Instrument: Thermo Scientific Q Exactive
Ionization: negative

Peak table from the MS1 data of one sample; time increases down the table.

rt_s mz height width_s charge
445 141.028 1.3e5 7 -
445 70.965 1.3e5 6 -
447 549.995 1.5e5 3 -
447 198.954 2.0e5 40 -
447 293.072 1.4e5 25 -
448 570.992 2.0e5 18 -
448 871.342 1.4e5 23 -
449 439.483 2.7e5 41 -
449 178.051 2.3e5 11 -
449 837.505 2.1e5 12 -
449 874.005 1.8e5 21 -
449 872.008 1.6e5 31 -
449 925.676 1.3e5 13 -
449 517.323 4.4e5 45 -
450 764.672 1.6e5 2 -
450 533.658 1.2e5 2 -
450 698.660 1.5e5 8 -
450 291.075 3.7e5 26 -
450 553.990 2.8e5 39 -
450 282.039 2.2e5 26 -
450 834.010 1.3e5 33 -
451 243.062 9.0e5 26 -
451 499.323 1.8e5 3 -
452 445.321 4.8e5 45 -
452 326.110 4.5e5 25 -
452 543.492 2.2e5 47 -
452 946.007 1.6e5 10 -
452 498.262 7.2e5 6 -
452 870.676 1.2e5 12 -
453 462.286 2.0e5 6 1
453 461.990 8.5e5 48 -
453 696.663 4.7e5 46 1
453 352.989 3.9e5 48 -
453 623.995 2.8e5 26 -
453 514.993 2.8e5 45 -
453 500.259 2.2e5 5 1
453 499.266 2.1e5 6 -
453 360.977 1.6e5 46 -
453 625.992 1.4e5 13 -
453 839.502 1.4e5 13 -
453 567.996 1.3e5 26 -
453 607.658 1.2e5 16 -
454 172.098 1.5e5 11 -
454 571.990 1.5e5 9 -
454 837.339 4.0e5 46 -
454 621.998 1.9e5 42 -
454 140.923 1.3e5 9 -
454 70.927 1.2e5 9 -
455 501.281 2.3e5 7 -
455 458.995 2.0e5 49 -
455 834.676 1.6e5 23 -
455 70.965 1.4e5 14 -
455 542.493 2.1e5 49 -
455 945.341 1.2e5 7 -
455 500.278 8.0e5 6 -
455 333.477 1.9e5 46 -
455 657.999 1.8e5 27 -
455 263.628 1.6e5 8 -
455 661.327 1.4e5 31 -
456 837.006 3.3e5 45 -
456 502.274 2.7e5 6 -
456 391.652 1.4e5 21 -
456 781.007 1.2e5 6 -
456 481.322 3.0e5 41 -
456 528.263 2.7e5 8 1
457 435.489 6.1e5 48 -
457 945.008 1.4e5 15 -
457 693.667 1.2e5 18 -
458 137.986 2.2e5 15 -
458 479.325 1.6e5 12 -
458 447.984 1.6e5 23 -
458 768.665 1.4e5 9 -
458 141.973 1.2e5 46 -
459 801.338 1.8e5 38 -
459 70.927 1.2e5 4 -
459 140.923 1.2e5 4 -
459 568.995 1.7e5 20 -
459 604.996 1.7e5 15 -
459 493.484 1.8e5 47 -
460 483.319 1.7e5 20 -
460 594.498 1.3e5 9 -
460 695.332 6.7e5 46 -
460 277.478 2.8e5 47 -
460 676.333 2.0e5 18 -
460 675.667 1.6e5 7 -
460 643.660 1.3e5 15 -
461 305.976 8.1e5 49 -
461 764.005 1.2e5 30 -
461 459.993 2.1e5 44 -
461 786.998 1.4e5 30 -
462 447.318 2.5e5 39 -
462 516.657 4.7e5 47 -
462 765.337 1.8e5 17 -
462 624.661 1.3e5 20 -
462 446.652 4.2e5 41 -
462 500.987 4.2e5 46 -
462 224.067 1.3e5 8 -
462 330.979 1.3e5 8 -
462 329.981 1.2e5 37 -
462 694.000 6.8e5 45 -
